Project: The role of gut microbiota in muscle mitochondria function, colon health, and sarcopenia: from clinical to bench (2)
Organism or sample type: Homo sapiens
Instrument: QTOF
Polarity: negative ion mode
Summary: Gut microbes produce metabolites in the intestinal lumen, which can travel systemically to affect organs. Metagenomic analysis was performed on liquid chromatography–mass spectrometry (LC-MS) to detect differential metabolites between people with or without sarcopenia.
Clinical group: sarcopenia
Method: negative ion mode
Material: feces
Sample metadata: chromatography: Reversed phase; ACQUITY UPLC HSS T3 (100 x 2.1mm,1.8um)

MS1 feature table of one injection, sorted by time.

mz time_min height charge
374.243 7.57 1.0e3 -
410.221 7.57 8.9e2 -
488.236 7.57 6.7e2 -
493.307 7.57 3.4e2 -
376.295 7.57 3.2e2 -
434.264 7.58 6.1e2 -
499.329 7.58 4.3e2 -
412.217 7.58 3.3e2 -
529.867 7.58 2.9e2 -
119.947 7.59 4.8e2 -
194.955 7.59 3.2e2 -
170.887 7.60 7.6e2 -
195.139 7.61 5.5e2 -
178.834 7.61 3.5e2 -
169.159 7.62 7.1e2 -
337.204 7.64 8.6e2 -
524.171 7.64 5.2e2 -
509.221 7.65 9.5e2 -
474.245 7.65 8.6e2 -
427.244 7.65 7.7e2 -
227.201 7.65 7.6e2 -
447.227 7.65 7.0e2 -
485.255 7.65 6.2e2 -
172.883 7.65 5.3e2 -
552.107 7.65 4.6e2 -
571.178 7.65 4.5e2 -
550.109 7.65 3.7e2 -
547.256 7.65 3.1e2 -
471.271 7.66 7.1e2 -
279.767 7.70 3.1e2 -
529.286 7.71 2.8e2 -
449.172 7.72 1.3e3 -
59.015 7.72 1.1e3 -
391.283 7.72 9.0e2 -
451.170 7.72 6.2e2 -
427.261 7.72 3.8e2 -
293.175 7.73 3.9e2 -
195.771 7.73 2.6e2 -
451.305 7.74 4.0e2 -
499.330 7.75 8.6e2 -
500.336 7.75 4.8e2 -
197.963 7.75 3.6e2 -
281.248 7.75 8.9e2 -
650.865 7.75 3.1e2 -
493.293 7.77 4.1e2 -
241.793 7.78 7.6e2 -
494.361 7.78 6.1e2 -
493.356 7.79 1.1e3 -
277.769 7.79 3.4e2 -
311.222 7.79 2.9e2 -
423.230 7.80 5.4e2 -
222.829 7.80 3.4e2 -
634.888 7.80 3.1e2 -
216.880 7.82 1.1e3 -
171.104 7.82 2.9e2 -
211.946 7.83 1.1e3 -
349.214 7.84 7.3e2 -
376.233 7.84 4.8e2 -
241.217 7.84 4.3e2 -
247.893 7.84 3.4e2 -
408.251 7.85 1.3e3 -
218.876 7.87 9.0e2 -
417.264 7.88 4.9e2 -
132.900 7.88 3.0e2 -
194.956 7.89 3.3e2 -
243.790 7.90 5.9e2 -
270.974 7.90 3.5e2 -
201.835 7.90 2.6e2 -
191.857 7.90 3.3e2 -
201.904 7.90 2.8e2 -
315.253 7.91 5.8e2 -
197.962 7.91 3.9e2 -
199.902 7.92 6.0e2 -
173.013 7.92 4.0e2 -
178.834 7.92 3.9e2 -
768.861 7.93 3.7e2 -
227.165 7.94 1.2e3 -
770.861 7.94 4.2e2 -
255.196 7.94 2.7e2 -
408.251 7.95 9.9e2 -
279.767 7.95 3.7e2 -
650.865 7.95 3.1e2 -
375.216 7.97 4.9e2 -
523.239 7.98 1.2e3 1
520.264 7.98 3.5e2 -
877.528 7.99 8.4e2 1
496.219 7.99 5.1e2 -
536.229 7.99 4.6e2 -
247.893 7.99 4.0e2 -
97.931 7.99 3.7e2 -
241.217 8.00 1.2e3 -
538.186 8.00 1.2e3 1
101.002 8.00 4.9e2 -
240.924 8.00 2.8e2 -
713.348 8.01 4.3e2 -
493.293 8.01 3.5e2 -
160.936 8.01 3.3e2 -
740.368 8.01 3.2e2 -
277.769 8.01 3.1e2 -
244.199 8.02 4.7e2 -
201.025 8.06 7.9e2 -
425.288 8.06 3.0e2 -
143.991 8.07 3.5e2 -
119.947 8.10 3.6e2 -
201.904 8.10 3.3e2 -
159.939 8.10 2.7e2 -
391.284 8.11 6.0e2 -
199.170 8.11 2.9e2 -
499.308 8.12 3.1e2 -
477.320 8.12 2.7e2 -
211.000 8.13 3.2e2 -
176.837 8.13 3.0e2 -
138.019 8.13 2.9e2 -
496.219 8.14 5.0e2 -
351.229 8.15 1.1e3 -
378.249 8.15 1.0e3 -
536.227 8.15 5.2e2 -
364.938 8.15 3.8e2 -
60.988 8.15 2.9e2 -
520.262 8.15 4.4e2 -
353.227 8.15 3.7e2 -
375.216 8.16 1.3e3 -
359.180 8.18 4.8e2 -
431.326 8.18 4.8e2 -
178.834 8.19 3.0e2 -
366.191 8.20 3.1e2 -
795.307 8.20 6.8e2 1
554.300 8.20 5.5e2 -
581.319 8.21 1.1e3 1
143.868 8.21 3.4e2 -
160.935 8.21 3.2e2 -
284.931 8.21 3.1e2 -
249.185 8.23 6.1e2 -
183.175 8.23 5.0e2 -
259.815 8.23 3.2e2 -
101.925 8.24 3.0e2 -
285.206 8.25 9.0e2 -
199.170 8.25 3.8e2 -
405.240 8.26 6.4e2 -
432.260 8.26 5.3e2 -
473.287 8.27 8.1e2 -
487.271 8.27 4.1e2 -
511.233 8.28 4.6e2 -
555.221 8.28 4.1e2 -
516.148 8.29 4.6e2 -
531.201 8.29 4.4e2 -
523.362 8.29 3.7e2 -
576.191 8.30 1.2e3 1
552.125 8.30 8.4e2 -
554.122 8.30 7.7e2 -
573.194 8.30 4.5e2 -
422.266 8.30 8.5e2 -
561.252 8.30 4.8e2 -
279.232 8.31 4.9e2 -
781.559 8.32 7.9e2 -
913.618 8.32 6.5e2 1
500.912 8.32 3.1e2 -
132.900 8.33 8.5e2 -
137.892 8.34 7.5e2 -
494.294 8.34 5.3e2 -
597.176 8.34 3.4e2 -
435.329 8.34 9.8e2 -
534.303 8.34 7.9e2 1
895.659 8.34 7.6e2 1
313.077 8.34 4.1e2 -
599.174 8.34 3.7e2 -
534.266 8.35 7.2e2 -
495.302 8.35 3.1e2 -
518.337 8.36 5.8e2 1
498.325 8.36 5.5e2 -
576.253 8.36 3.8e2 -
183.139 8.36 3.5e2 -
377.232 8.37 7.0e2 -
616.291 8.38 4.6e2 -
955.968 8.39 4.9e2 -
770.861 8.39 2.8e2 -
485.324 8.39 8.3e2 -
557.440 8.40 3.9e2 -
195.932 8.43 4.7e2 -
634.888 8.43 2.8e2 -
309.206 8.44 1.1e3 -
192.958 8.44 5.6e2 -
101.925 8.44 3.4e2 -
225.926 8.45 1.0e3 -
170.887 8.46 6.0e2 -
422.266 8.48 1.2e3 -
255.232 8.48 6.6e2 -
552.202 8.48 4.6e2 -
537.255 8.49 4.8e2 -
114.949 8.49 3.2e2 -
279.767 8.49 3.0e2 -
493.293 8.49 2.8e2 -
449.325 8.49 4.9e2 -
178.834 8.49 3.2e2 -
143.868 8.49 2.8e2 -
634.888 8.50 3.9e2 -
199.902 8.51 5.5e2 -
102.924 8.51 3.7e2 -
198.906 8.51 3.6e2 -
257.819 8.52 5.8e2 -
219.845 8.53 6.0e2 -
119.947 8.54 3.7e2 -
284.931 8.54 3.3e2 -
60.988 8.54 4.1e2 -
247.892 8.54 3.7e2 -
530.300 8.56 7.6e2 -
201.025 8.56 6.6e2 -
713.394 8.57 1.1e3 1
653.372 8.57 8.8e2 -
771.308 8.57 5.6e2 -
612.258 8.57 4.7e2 -
172.884 8.57 4.5e2 -
319.190 8.57 4.2e2 -
255.197 8.57 4.1e2 -
160.936 8.57 4.0e2 -
216.880 8.58 9.2e2 -
480.308 8.58 4.3e2 -
270.974 8.58 3.5e2 -
255.821 8.59 5.2e2 -
221.842 8.59 4.0e2 -
197.906 8.60 1.1e3 -
218.876 8.60 6.0e2 -
460.282 8.60 5.8e2 -
101.925 8.60 2.5e2 -
204.970 8.60 2.4e2 -
141.016 8.61 1.0e3 -
377.232 8.61 4.3e2 -
178.834 8.61 3.0e2 -
243.790 8.62 4.5e2 -
145.865 8.62 2.8e2 -
201.905 8.63 4.0e2 -
500.913 8.63 3.2e2 -
241.793 8.64 6.3e2 -
114.949 8.64 3.0e2 -
143.991 8.65 2.7e2 -
331.204 8.66 3.3e2 -
197.190 8.67 4.0e2 -
176.837 8.68 2.6e2 -
927.541 8.69 4.6e2 -
534.279 8.69 4.1e2 -
213.186 8.69 2.9e2 -
510.235 8.69 4.6e2 -
284.931 8.70 3.2e2 -
219.845 8.71 3.0e2 -
445.330 8.72 4.0e2 -
216.854 8.72 3.8e2 -
311.222 8.72 3.1e2 -
634.888 8.73 3.7e2 -
192.958 8.73 3.5e2 -
947.605 8.74 3.2e2 -
612.893 8.75 2.7e2 -
409.342 8.77 6.4e2 -
1052.648 8.77 5.4e2 -
82.954 8.77 5.0e2 -
1049.675 8.77 4.5e2 -
592.290 8.77 4.0e2 -
472.337 8.77 3.7e2 -
478.292 8.79 7.4e2 -
347.257 8.79 6.2e2 -
247.893 8.82 2.6e2 -
384.238 8.84 3.5e2 -
465.303 8.84 3.4e2 -
210.949 8.84 4.0e2 -
381.263 8.84 3.7e2 -
211.946 8.85 3.7e2 -
715.364 8.86 7.0e2 -
742.384 8.86 6.9e2 -
739.408 8.86 5.2e2 -
797.323 8.86 5.1e2 -
679.388 8.86 5.0e2 -
313.238 8.87 5.0e2 -
284.931 8.87 3.9e2 -
212.911 8.87 3.3e2 -
379.248 8.88 4.2e2 -
331.203 8.88 1.2e3 -
580.359 8.88 5.5e2 -
583.334 8.88 4.8e2 -
377.229 8.88 4.6e2 -
138.019 8.88 3.1e2 -
380.204 8.89 4.4e2 -
983.989 8.89 3.1e2 -
195.933 8.91 2.8e2 -
143.991 8.92 4.3e2 -
204.970 8.92 3.2e2 -
225.926 8.93 8.9e2 -
257.819 8.93 3.1e2 -
101.002 8.93 5.4e2 -
198.907 8.94 3.4e2 -
119.947 8.94 2.8e2 -
243.790 8.95 3.0e2 -
258.215 8.95 2.8e2 -
185.154 8.98 1.0e3 -
563.269 8.98 5.0e2 -
226.977 8.98 3.1e2 -
241.181 8.98 8.1e2 -
578.217 8.98 6.9e2 -
241.793 9.01 4.7e2 -
365.268 9.02 5.0e2 -
102.924 9.02 2.5e2 -
383.278 9.03 3.4e2 -
255.196 9.03 5.1e2 -
466.293 9.06 4.3e2 -
269.212 9.07 9.3e2 -
506.323 9.07 7.8e2 -
289.144 9.08 7.5e2 -
471.346 9.10 5.9e2 -
429.292 9.10 4.2e2 -
143.991 9.11 3.1e2 -
101.925 9.13 3.7e2 -
211.170 9.17 3.5e2 -
241.793 9.17 3.1e2 -
500.913 9.18 3.1e2 -
143.991 9.18 3.7e2 -
612.893 9.18 2.4e2 -
289.180 9.21 2.8e2 -
119.947 9.22 3.7e2 -
163.076 9.23 1.3e3 -
355.203 9.23 1.1e3 -
382.222 9.23 1.1e3 -
319.227 9.23 7.0e2 -
357.201 9.23 4.7e2 -
138.019 9.23 2.9e2 -
466.293 9.24 5.4e2 -
298.246 9.26 4.5e2 -
335.219 9.26 3.9e2 -
435.309 9.27 5.4e2 -
333.217 9.27 3.2e2 -
137.892 9.28 1.1e3 -
725.533 9.28 1.1e3 1
460.267 9.28 8.8e2 -
475.214 9.28 4.9e2 -
433.248 9.28 4.7e2 -
394.221 9.28 4.2e2 -
457.217 9.28 3.8e2 -
471.276 9.28 3.5e2 -
457.292 9.29 7.1e2 -
201.802 9.29 3.1e2 -
983.989 9.29 3.1e2 -
500.912 9.33 3.5e2 -
247.169 9.33 4.2e2 -
544.315 9.34 3.8e2 -
194.989 9.34 3.6e2 -
571.334 9.35 8.9e2 -
568.359 9.36 8.6e2 1
612.892 9.36 2.7e2 -
269.211 9.37 7.8e2 -
626.274 9.37 4.7e2 -
143.991 9.37 3.4e2 -
82.954 9.37 3.4e2 -
226.978 9.38 3.5e2 -
255.196 9.38 2.8e2 -
983.988 9.40 2.9e2 -
465.301 9.41 3.3e2 -
373.274 9.43 9.0e2 -
765.564 9.43 2.5e2 -
351.254 9.46 3.9e2 -
243.196 9.46 3.6e2 -
194.988 9.48 3.5e2 -
119.947 9.52 3.7e2 -
277.216 9.52 9.8e2 -
211.170 9.52 6.5e2 -
213.186 9.56 1.2e3 -
281.173 9.57 6.0e2 -
279.232 9.57 4.6e2 -
347.222 9.59 1.3e3 -
82.954 9.60 3.5e2 -
303.195 9.61 7.4e2 -
201.906 9.62 6.2e2 -
431.300 9.63 6.6e2 -
227.201 9.63 4.7e2 -
407.256 9.63 4.5e2 -
199.850 9.67 2.6e2 -
160.935 9.68 2.5e2 -
256.845 9.69 3.1e2 -
465.303 9.69 3.0e2 -
321.242 9.70 1.0e3 -
515.206 9.73 5.0e2 -
82.954 9.73 3.1e2 -
455.240 9.74 5.2e2 -
773.567 9.75 8.7e2 1
560.191 9.75 7.5e2 -
433.248 9.77 6.0e2 -
457.292 9.78 4.6e2 -
269.212 9.78 3.7e2 -
476.276 9.79 4.4e2 -
295.263 9.80 1.0e3 -
141.017 9.80 3.6e2 -
103.977 9.81 8.0e2 -
101.925 9.82 5.3e2 -
435.232 9.82 3.9e2 -
599.523 9.84 4.8e2 -
460.099 9.84 3.5e2 -
162.914 9.84 3.2e2 -
357.216 9.85 8.9e2 -
97.931 9.85 6.6e2 -
359.214 9.85 3.0e2 -
462.096 9.86 4.9e2 -
82.954 9.87 2.9e2 -
439.175 9.87 4.3e2 -
381.260 9.88 9.7e2 -
